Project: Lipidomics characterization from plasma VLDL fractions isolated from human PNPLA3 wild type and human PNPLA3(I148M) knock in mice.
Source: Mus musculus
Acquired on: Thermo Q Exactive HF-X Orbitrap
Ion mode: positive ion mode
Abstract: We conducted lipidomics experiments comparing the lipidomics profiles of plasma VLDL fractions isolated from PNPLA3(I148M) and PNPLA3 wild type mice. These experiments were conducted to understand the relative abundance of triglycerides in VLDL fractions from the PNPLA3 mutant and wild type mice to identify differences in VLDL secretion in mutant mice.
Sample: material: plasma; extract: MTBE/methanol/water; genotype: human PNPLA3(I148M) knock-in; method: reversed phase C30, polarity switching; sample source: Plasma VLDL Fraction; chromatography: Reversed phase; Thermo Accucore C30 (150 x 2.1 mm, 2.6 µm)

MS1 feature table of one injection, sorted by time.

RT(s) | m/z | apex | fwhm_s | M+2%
69 | 325.162 | 2.0e5 | 15 | -
69 | 216.159 | 1.8e5 | 15 | -
69 | 267.120 | 1.7e5 | 11 | -
69 | 241.105 | 1.6e5 | 10 | -
69 | 323.146 | 1.6e5 | 11 | -
69 | 350.267 | 1.3e5 | 17 | -
69 | 299.147 | 1.3e5 | 11 | -
69 | 212.165 | 1.3e5 | 15 | -
69 | 339.178 | 1.3e5 | 15 | -
69 | 252.158 | 1.2e5 | 10 | -
69 | 253.128 | 1.2e5 | 19 | -
69 | 225.110 | 1.1e5 | 10 | -
69 | 341.157 | 1.1e5 | 8 | -
69 | 263.149 | 1.1e5 | 8 | -
69 | 441.330 | 1.0e5 | 7 | -
69 | 283.115 | 9.6e4 | 6 | -
69 | 337.162 | 9.3e4 | 11 | -
70 | 309.167 | 2.6e5 | 12 | -
70 | 329.193 | 2.1e5 | 13 | -
70 | 329.157 | 2.0e5 | 7 | -
70 | 291.157 | 1.8e5 | 11 | -
70 | 307.152 | 1.8e5 | 13 | -
70 | 299.094 | 1.5e5 | 5 | -
70 | 228.160 | 1.3e5 | 12 | -
70 | 293.136 | 1.2e5 | 14 | -
70 | 296.207 | 1.2e5 | 13 | -
70 | 276.181 | 1.1e5 | 6 | -
70 | 213.076 | 1.0e5 | 6 | -
70 | 207.138 | 9.6e4 | 11 | -
70 | 275.124 | 9.3e4 | 9 | -
70 | 267.157 | 2.6e5 | 13 | -
70 | 269.173 | 2.6e5 | 14 | -
70 | 266.173 | 2.3e5 | 12 | -
70 | 297.131 | 1.8e5 | 9 | -
70 | 260.186 | 1.5e5 | 13 | -
70 | 338.217 | 1.1e5 | 17 | -
70 | 333.131 | 1.0e5 | 7 | -
70 | 294.191 | 1.0e5 | 9 | -
72 | 309.227 | 2.9e5 | 11 | -
72 | 350.181 | 2.3e5 | 9 | -
72 | 318.191 | 2.2e5 | 10 | -
72 | 326.254 | 1.9e5 | 8 | -
72 | 266.196 | 1.8e5 | 14 | -
72 | 234.185 | 1.6e5 | 13 | -
72 | 238.201 | 1.6e5 | 10 | -
72 | 373.220 | 1.5e5 | 10 | -
72 | 286.238 | 1.5e5 | 15 | -
72 | 415.169 | 1.4e5 | 8 | -
72 | 308.207 | 1.4e5 | 14 | -
72 | 325.199 | 1.3e5 | 21 | -
72 | 249.147 | 1.3e5 | 15 | -
72 | 466.176 | 1.2e5 | 9 | -
72 | 234.149 | 1.2e5 | 12 | -
72 | 301.199 | 1.1e5 | 7 | -
72 | 242.175 | 1.1e5 | 18 | -
72 | 346.222 | 1.1e5 | 7 | -
72 | 279.181 | 1.1e5 | 14 | -
72 | 227.127 | 1.0e5 | 15 | -
72 | 353.194 | 1.0e5 | 15 | -
72 | 308.170 | 9.8e4 | 7 | -
72 | 310.222 | 3.6e5 | 12 | -
72 | 230.175 | 3.6e5 | 12 | -
72 | 252.217 | 3.6e5 | 11 | -
72 | 293.196 | 3.0e5 | 10 | -
72 | 575.231 | 2.9e5 | 8 | -
72 | 225.149 | 2.6e5 | 10 | -
72 | 259.094 | 2.6e5 | 17 | -
72 | 321.166 | 2.4e5 | 11 | -
72 | 280.176 | 2.3e5 | 11 | -
72 | 264.181 | 2.2e5 | 11 | -
72 | 304.175 | 2.1e5 | 9 | -
72 | 228.139 | 2.1e5 | 10 | -
72 | 279.157 | 2.0e5 | 14 | -
72 | 223.169 | 1.9e5 | 11 | -
72 | 295.188 | 1.9e5 | 12 | -
72 | 302.196 | 1.9e5 | 12 | -
72 | 292.176 | 1.8e5 | 10 | -
72 | 287.183 | 1.8e5 | 10 | -
72 | 311.147 | 1.7e5 | 13 | -
72 | 309.131 | 1.7e5 | 14 | -
72 | 227.164 | 1.7e5 | 12 | -
72 | 368.264 | 1.6e5 | 11 | -
72 | 286.201 | 1.6e5 | 12 | -
72 | 241.143 | 1.6e5 | 10 | -
72 | 297.167 | 1.6e5 | 14 | -
72 | 204.175 | 1.5e5 | 10 | -
72 | 263.162 | 1.5e5 | 11 | -
72 | 337.197 | 1.5e5 | 11 | -
72 | 206.154 | 1.4e5 | 19 | -
72 | 213.148 | 1.4e5 | 10 | -
72 | 238.178 | 1.4e5 | 12 | -
72 | 288.180 | 1.4e5 | 14 | -
72 | 218.190 | 1.3e5 | 10 | -
72 | 206.118 | 1.3e5 | 12 | -
72 | 290.196 | 1.3e5 | 12 | -
72 | 265.201 | 1.3e5 | 9 | -
72 | 220.170 | 1.3e5 | 9 | -
72 | 324.238 | 1.3e5 | 14 | -
72 | 384.296 | 1.3e5 | 8 | -
72 | 237.148 | 1.3e5 | 12 | -
72 | 358.207 | 1.2e5 | 8 | -
72 | 442.337 | 1.2e5 | 8 | -
72 | 369.189 | 1.2e5 | 10 | -
72 | 221.149 | 1.1e5 | 14 | -
72 | 314.181 | 1.1e5 | 4 | -
72 | 378.212 | 1.1e5 | 13 | -
72 | 345.188 | 1.0e5 | 17 | -
72 | 363.285 | 1.0e5 | 9 | -
72 | 229.180 | 1.0e5 | 10 | -
72 | 367.173 | 1.0e5 | 9 | -
72 | 389.251 | 9.8e4 | 6 | -
73 | 257.172 | 2.6e5 | 14 | -
73 | 281.173 | 2.5e5 | 12 | -
73 | 280.212 | 2.3e5 | 16 | -
73 | 247.154 | 2.3e5 | 10 | -
73 | 256.154 | 2.1e5 | 12 | -
73 | 293.172 | 2.1e5 | 12 | -
73 | 336.202 | 2.1e5 | 9 | -
73 | 216.196 | 2.0e5 | 10 | -
73 | 296.243 | 1.8e5 | 7 | -
73 | 235.191 | 1.6e5 | 12 | -
73 | 304.212 | 1.5e5 | 15 | -
73 | 260.149 | 1.5e5 | 14 | -
73 | 271.227 | 1.4e5 | 15 | -
73 | 211.169 | 1.4e5 | 11 | -
73 | 239.164 | 1.4e5 | 13 | -
73 | 288.217 | 1.3e5 | 18 | -
73 | 297.204 | 1.2e5 | 20 | -
73 | 306.191 | 1.2e5 | 11 | -
73 | 249.170 | 1.2e5 | 16 | -
73 | 300.217 | 1.1e5 | 12 | -
73 | 283.189 | 1.1e5 | 13 | -
73 | 240.069 | 9.8e4 | 7 | -
73 | 385.183 | 9.7e4 | 9 | -
73 | 383.168 | 9.5e4 | 9 | -
73 | 235.170 | 9.3e4 | 18 | -
74 | 293.109 | 2.7e5 | 8 | -
74 | 278.154 | 2.6e5 | 10 | -
74 | 284.186 | 1.8e5 | 10 | -
74 | 251.164 | 1.6e5 | 16 | -
74 | 258.206 | 1.6e5 | 16 | -
74 | 327.178 | 1.5e5 | 15 | -
74 | 221.175 | 1.5e5 | 11 | -
74 | 272.185 | 1.4e5 | 18 | -
74 | 313.198 | 1.3e5 | 27 | -
74 | 302.233 | 1.3e5 | 34 | -
74 | 208.174 | 1.2e5 | 8 | -
74 | 256.046 | 1.1e5 | 7 | -
74 | 267.195 | 1.1e5 | 21 | -
74 | 264.138 | 1.0e5 | 8 | -
74 | 277.178 | 1.0e5 | 19 | -
74 | 251.197 | 9.9e4 | 9 | -
75 | 285.167 | 2.6e5 | 17 | -
75 | 253.179 | 1.8e5 | 9 | -
75 | 311.183 | 1.5e5 | 26 | -
75 | 307.188 | 1.2e5 | 22 | -
75 | 241.180 | 1.2e5 | 16 | -
75 | 270.206 | 9.6e4 | 17 | -
75 | 275.163 | 9.5e4 | 14 | -
76 | 341.194 | 1.4e5 | 31 | -
76 | 272.222 | 1.2e5 | 18 | -
77 | 255.195 | 1.3e5 | 19 | -
77 | 320.207 | 1.3e5 | 17 | -
77 | 211.110 | 1.1e5 | 9 | -
77 | 321.204 | 1.0e5 | 25 | -
77 | 323.220 | 9.9e4 | 41 | -
78 | 310.236 | 1.4e5 | 13 | -
80 | 340.212 | 2.5e5 | 12 | -
80 | 312.180 | 2.4e5 | 12 | -
80 | 436.317 | 1.4e5 | 10 | -
80 | 283.167 | 1.4e5 | 10 | -
80 | 421.318 | 1.1e5 | 8 | -
80 | 340.191 | 1.0e5 | 9 | -
81 | 376.259 | 2.8e5 | 10 | -
81 | 343.209 | 2.3e5 | 12 | -
81 | 306.290 | 1.6e5 | 12 | -
81 | 323.183 | 9.3e4 | 11 | -
82 | 285.205 | 1.3e5 | 16 | -
82 | 318.228 | 1.0e5 | 18 | -
82 | 277.201 | 1.9e5 | 8 | -
82 | 322.259 | 9.9e4 | 11 | -
83 | 321.227 | 1.5e5 | 9 | -
83 | 271.003 | 1.5e5 | 7 | -
83 | 242.211 | 1.3e5 | 17 | -
83 | 294.264 | 1.3e5 | 6 | -
83 | 236.143 | 1.2e5 | 4 | -
83 | 256.169 | 1.0e5 | 5 | -
84 | 271.169 | 1.6e5 | 22 | -
84 | 293.210 | 1.0e5 | 40 | -
85 | 403.186 | 2.5e5 | 7 | -
85 | 388.175 | 1.1e5 | 8 | -
86 | 453.163 | 9.4e4 | 9 | -
87 | 209.154 | 2.3e5 | 10 | -
87 | 263.200 | 2.0e5 | 10 | -
87 | 237.185 | 1.5e5 | 22 | -
87 | 651.221 | 1.4e5 | 6 | -
87 | 227.201 | 1.1e5 | 10 | -
88 | 260.201 | 1.6e5 | 6 | -
88 | 298.238 | 1.5e5 | 10 | -
89 | 307.248 | 1.6e5 | 8 | -
